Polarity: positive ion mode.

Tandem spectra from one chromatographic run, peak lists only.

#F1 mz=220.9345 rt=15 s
203.053	100
198.979	2
178.065	11
177.061	88
176.992	4
164.029	43
160.994	2
160.054	8
160.034	3
159.051	27
146.069	4
133.037	8
120.003	11
118.960	1
117.042	3
104.992	21
104.107	96
92.981	3
91.980	3
90.977	9
87.977	17
82.945	82
80.948	13
62.982	8
54.006	1

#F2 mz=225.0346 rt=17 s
167.031	1
165.013	2
164.920	1
138.053	1
135.003	7
116.992	18
104.992	100
98.919	15
96.922	12
62.982	4

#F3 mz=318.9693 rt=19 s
280.962	2
238.118	1
212.972	3
204.056	4
203.052	100
203.015	10
198.087	1
191.040	2
190.097	1
154.969	4
154.097	2
138.906	25
135.003	3
105.003	2
95.060	2
87.977	3
82.945	2
80.948	95

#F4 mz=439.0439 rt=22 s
381.088	2
351.973	1
316.285	1
313.051	9
292.071	2
291.070	5
258.980	43
227.048	2
226.045	16
221.036	1
204.059	3
198.959	1
182.079	4
181.010	12
176.066	12
170.093	1
169.986	11
164.921	5
160.031	4
159.028	14
154.969	100
151.047	1
132.102	4
86.096	2
80.948	2
62.982	4

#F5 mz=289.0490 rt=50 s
289.049	2
284.071	2
280.066	2
279.065	38
266.984	3
262.059	6
261.054	100
248.974	2
244.028	2
243.045	6
237.907	1
235.076	12
233.060	3
227.200	2
222.044	2
217.065	20
215.049	8
210.044	2
206.049	4
192.033	12
174.023	4
132.081	2
84.960	5
56.965	5

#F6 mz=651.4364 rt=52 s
448.138	14
447.134	61
430.106	6
402.111	8
279.065	48
262.058	10
261.054	100
243.043	5
235.076	5
217.065	10
188.071	11
130.053	2

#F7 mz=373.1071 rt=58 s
363.018	7
280.068	2
279.065	35
262.058	6
261.054	100
245.020	1
243.044	12
235.074	13
233.960	2
233.060	5
217.065	25
216.032	2
215.049	3
192.033	14
174.023	7
149.903	1
56.965	3

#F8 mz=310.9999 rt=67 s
305.995	42
288.988	3
288.929	9
287.984	92
269.974	3
242.033	25
225.028	4
224.023	100
208.028	3
206.013	17
198.044	18
196.028	23
180.033	11
178.017	21
167.206	2
158.941	3
78.893	2
66.016	2
57.070	2
56.965	3

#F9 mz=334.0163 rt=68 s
311.002	5
305.995	48
288.987	4
287.984	94
274.032	3
269.975	5
242.034	17
232.009	4
227.200	4
224.023	100
206.012	18
198.043	20
196.028	15
180.032	20
178.018	17
177.850	2
150.063	4
135.004	3
105.041	2
94.029	3
90.967	2
88.939	2
56.965	5

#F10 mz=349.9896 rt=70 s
308.679	7
247.016	31
245.001	58
227.913	7
227.200	9
221.986	10
217.006	100
205.990	12
197.985	10
193.990	64
187.807	6
179.974	12
151.979	6
131.974	8
90.977	8

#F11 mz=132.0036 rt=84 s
132.004	1
125.961	7
122.019	41
115.964	1
113.964	30
108.958	9
107.951	5
104.049	1
99.003	21
98.007	2
97.029	1
97.008	7
90.948	21
90.903	3
90.055	2
89.940	2
89.002	2
88.023	3
88.004	5
87.004	1
86.097	100
84.960	3
79.018	1
72.937	46
72.081	2
71.930	3
69.070	4
56.965	2

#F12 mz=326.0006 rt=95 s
320.996	25
302.984	46
285.845	5
274.906	19
247.119	43
241.039	41
223.028	100
205.018	16
200.919	4
134.048	5
55.006	3
53.044	3

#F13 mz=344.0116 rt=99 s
321.993	7
320.994	60
302.984	96
241.038	55
240.105	5
232.929	7
227.739	6
223.285	5
223.028	100
218.960	5
205.018	9
163.075	8
133.086	6
127.018	5
89.084	4
89.061	5
55.950	4

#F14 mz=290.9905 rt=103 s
290.990	75
266.909	9
248.900	16
240.914	7
231.017	8
220.906	13
211.035	100
192.910	26
186.218	6
182.054	6
159.028	6
140.068	9
89.043	6
84.960	15
61.957	6

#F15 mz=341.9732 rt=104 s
336.967	3
318.957	38
274.012	4
257.010	12
256.003	12
240.004	3
239.000	70
237.995	3
232.930	3
224.790	3
221.993	6
220.990	100
211.071	3
141.158	3
123.136	3

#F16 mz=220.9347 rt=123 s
198.000	4
175.059	4
174.985	13
174.055	37
158.060	17
147.044	18
146.060	19
102.091	6
90.977	100
58.066	3
56.965	5
52.082	3
50.983	3

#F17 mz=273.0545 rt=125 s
269.051	5
268.049	100
256.099	5
250.939	58
250.038	52
232.928	86
224.059	30
222.972	4
222.945	7
210.921	7
206.049	79
204.933	22
192.911	6
188.038	8
177.023	4
176.938	22
167.038	17
158.928	7
146.984	6
132.081	5
128.973	28
122.860	5
84.960	38
56.965	5
56.062	4

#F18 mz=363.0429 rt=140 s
363.044	51
354.063	8
353.059	100
344.054	5
336.050	3
335.048	27
317.036	8
289.097	1
278.013	3
271.085	4
231.996	2
226.050	13
208.039	25
198.055	5
186.053	9
180.044	6
84.960	6

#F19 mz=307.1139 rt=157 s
307.115	100
290.323	6
288.073	5
274.906	7
261.730	5
238.960	6
225.993	6
214.129	6
194.002	6
138.022	5
84.045	5

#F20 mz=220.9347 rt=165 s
198.001	6
196.942	4
175.028	13
174.985	23
105.070	4
90.977	100
53.914	2

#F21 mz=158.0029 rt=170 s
158.003	1
153.956	13
148.019	2
146.961	25
135.945	14
130.065	3
128.951	28
125.961	9
125.002	100
117.959	2
115.964	1
114.971	3
112.112	2
112.076	2
111.968	3
108.958	2
107.950	5
106.992	35
105.935	2
97.008	41
90.948	6
88.968	4
84.960	2
78.997	5
72.937	5
56.965	5
55.935	29

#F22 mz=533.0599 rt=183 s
445.040	3
427.030	2
425.053	3
417.047	3
407.042	3
399.037	10
389.053	13
375.040	3
371.043	2
370.055	3
365.054	41
348.047	8
347.044	100
329.032	10
317.040	2
289.165	2
222.931	2
52.076	2

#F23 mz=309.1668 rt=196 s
309.166	100
286.931	22
263.081	41
245.070	60
227.059	20
127.989	5
113.059	5
72.887	5
66.997	4
59.050	4
53.979	4

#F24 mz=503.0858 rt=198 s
458.082	6
457.081	100
397.061	15
369.065	35
353.068	6
341.068	26
327.055	7
318.076	5
317.069	48
300.062	6
299.059	85
251.007	5
232.996	13
214.986	15
205.003	6
197.081	6
189.007	7
186.991	17
177.007	12
170.997	6
162.991	21
158.996	19
144.981	24
126.970	5
116.986	6
110.975	5
98.975	19
84.960	6

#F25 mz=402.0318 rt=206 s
402.031	2
397.027	9
380.019	8
379.016	100
362.008	1
361.005	20
333.064	3
317.069	12
315.052	3
299.059	16
297.042	1
213.007	4
191.143	2
109.065	2

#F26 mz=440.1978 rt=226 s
440.198	10
381.186	4
380.177	3
366.161	20
354.133	9
353.130	100
353.086	4
351.218	2
337.134	8
268.166	2
192.057	38
191.049	10
189.814	2
177.055	15
159.091	2
155.137	2
145.029	3
112.881	2
105.886	2
83.871	2

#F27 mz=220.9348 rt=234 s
202.123	6
198.001	3
193.038	2
175.028	3
174.985	8
153.967	1
143.085	2
136.145	1
119.049	2
90.977	100
69.070	12
50.925	1

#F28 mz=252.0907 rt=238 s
248.090	8
247.085	100
229.075	46
221.107	12
211.064	2
210.951	4
204.100	2
203.095	28
201.080	2
185.085	6
161.208	1
137.058	2
133.018	2
131.852	2
121.065	4
119.005	2
87.044	2
83.884	2
80.948	3
59.050	3
56.965	5

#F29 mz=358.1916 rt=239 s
358.192	100
317.165	13
292.053	2
236.172	4
187.076	2
145.048	2
86.097	2
82.905	2

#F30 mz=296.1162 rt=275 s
296.116	2
291.111	25
274.103	3
273.101	51
264.143	2
255.943	2
255.090	2
250.938	77
245.069	12
232.928	100
227.058	10
222.944	9
214.917	11
204.934	23
194.949	2
189.044	2
186.923	6
176.939	14
158.928	7
84.960	18
80.948	1
71.049	1
68.938	1

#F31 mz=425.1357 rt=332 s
425.135	75
288.922	28
220.935	64
182.040	4
126.848	4
123.042	5
90.977	100
80.948	4

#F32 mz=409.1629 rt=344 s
409.163	100
391.152	31
357.278	23
139.834	7
90.977	11
80.948	23
53.057	5

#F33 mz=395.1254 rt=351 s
395.125	100
350.810	7
347.407	6
189.178	6
137.951	6
131.943	6
113.968	6
85.054	6
85.028	14
83.914	5
58.893	6

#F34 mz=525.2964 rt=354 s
525.297	74
485.147	100
395.234	4
385.273	6
249.900	3
184.073	15
140.068	11
122.841	3
104.107	17
85.083	3

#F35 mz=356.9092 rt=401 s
309.901	2
288.922	17
266.310	2
220.955	2
220.935	60
158.964	3
90.977	100
80.948	2
71.055	1
69.966	1
64.977	1

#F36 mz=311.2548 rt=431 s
311.255	100
209.250	5
193.221	5
187.162	5
158.964	6
107.967	8
107.085	6
90.977	23
78.093	4
50.018	3

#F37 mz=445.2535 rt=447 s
378.268	11
377.266	100
377.219	4
263.767	2
217.895	2
170.055	2
151.812	2
118.988	2
90.977	38
81.070	2
74.977	2
57.083	2

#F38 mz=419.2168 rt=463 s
419.217	78
384.325	4
348.200	13
347.196	100
251.046	5
155.011	4
152.099	2
121.102	3
105.070	3
90.977	3

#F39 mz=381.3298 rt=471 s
381.330	100
363.320	6
347.288	2
145.043	20
129.048	16
56.991	1

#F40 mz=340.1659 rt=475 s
340.168	11
337.146	8
255.070	6
241.054	25
227.038	32
217.017	8
213.022	6
205.017	25
203.001	13
201.022	11
197.064	8
192.998	13
192.004	6
191.001	100
187.006	29
185.027	9
184.888	7
183.013	6
177.989	6
176.985	45
173.027	8
171.011	8
167.015	6
159.011	12
155.016	7
144.996	7
142.980	6
132.996	9

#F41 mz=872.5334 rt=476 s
509.865	8
487.175	7
444.778	8
398.463	8
184.074	57
170.808	7
146.982	100
104.963	7
86.096	76

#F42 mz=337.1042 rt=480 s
337.105	100
273.280	4
250.253	21
200.864	6
189.005	6
184.889	33
184.073	37
172.161	4
158.965	4
107.928	3
81.069	4
80.948	6

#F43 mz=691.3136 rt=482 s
691.314	100
681.737	1
373.102	1
186.078	1
185.077	13
184.073	91
181.026	9
160.914	1
125.000	4
87.100	1
86.097	10
82.094	1

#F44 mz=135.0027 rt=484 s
135.002	5
123.965	7
121.956	29
107.049	21
100.006	100
99.006	14
91.001	98
90.001	25
83.038	7
71.029	31
65.039	6
64.928	11

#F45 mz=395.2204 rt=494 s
367.199	15
354.191	6
349.189	55
332.182	7
331.177	100
313.167	32
209.083	17
203.022	23
199.027	17
195.068	14
191.021	15
189.006	84
187.026	19
185.011	18
184.074	6
181.052	17
177.006	46
174.990	66
173.011	54
170.996	14
167.037	8
158.996	22
155.036	6
145.016	15
140.000	6
131.000	17
116.985	13
116.972	35

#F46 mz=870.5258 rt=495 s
802.541	2
773.065	2
743.464	2
619.467	7
610.716	2
591.070	2
316.276	2
262.227	2
185.077	2
184.073	100
162.956	6
146.982	53
124.999	4
121.101	2
119.995	2
119.087	2
104.107	2
95.086	2
93.070	3
91.054	3
86.097	50
85.101	2
81.070	3
67.054	3
60.081	1

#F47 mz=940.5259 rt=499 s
621.488	10
610.331	6
580.666	7
393.295	7
353.941	5
295.721	6
271.706	5
249.106	5
209.881	6
146.982	100
138.865	5
86.097	57

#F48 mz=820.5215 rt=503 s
813.799	2
761.448	3
637.459	3
614.780	2
485.305	3
302.882	2
250.851	2
185.077	3
184.073	100
162.956	40
146.981	26
127.073	2
125.000	3
86.097	78
81.971	2
81.070	2
71.073	4
57.070	2
54.038	2

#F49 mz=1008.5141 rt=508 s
954.889	7
865.991	9
741.988	7
730.970	7
713.120	7
621.485	14
472.111	8
326.721	8
250.921	8
247.188	7
146.982	100
86.096	48
63.047	5

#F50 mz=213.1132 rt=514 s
213.113	100
189.829	3
179.051	3
145.043	4
129.047	4
88.076	33
60.889	2

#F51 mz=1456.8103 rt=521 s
897.600	5
804.553	9
621.631	5
621.486	26
522.003	6
415.715	5
334.866	5
313.275	8
203.884	4
184.074	9
146.982	100
86.096	72
81.070	4
65.085	4

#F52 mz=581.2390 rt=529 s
581.243	6
537.251	6
475.008	2
463.213	3
402.175	2
299.138	10
298.129	2
297.122	9
296.110	3
295.107	32
284.110	10
283.107	100
255.113	8
254.099	2
253.097	43
251.117	2
242.102	4
241.097	65
240.089	3
229.097	9
227.117	2
226.074	12
225.102	8
213.102	2
210.091	2
140.915	1
55.019	2

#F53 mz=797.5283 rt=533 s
737.451	3
466.547	2
244.150	1
185.077	6
184.073	100
163.014	2
162.956	23
161.867	1
146.982	21
125.000	5
104.107	2
95.086	3
91.925	2
87.100	3
86.096	41
83.085	1
81.070	2
71.073	2
67.055	2
60.081	2
57.070	2

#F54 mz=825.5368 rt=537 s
399.122	4
305.980	6
184.073	100
146.982	61
124.999	4
116.889	3
107.085	3
95.086	3
86.096	42
67.055	5
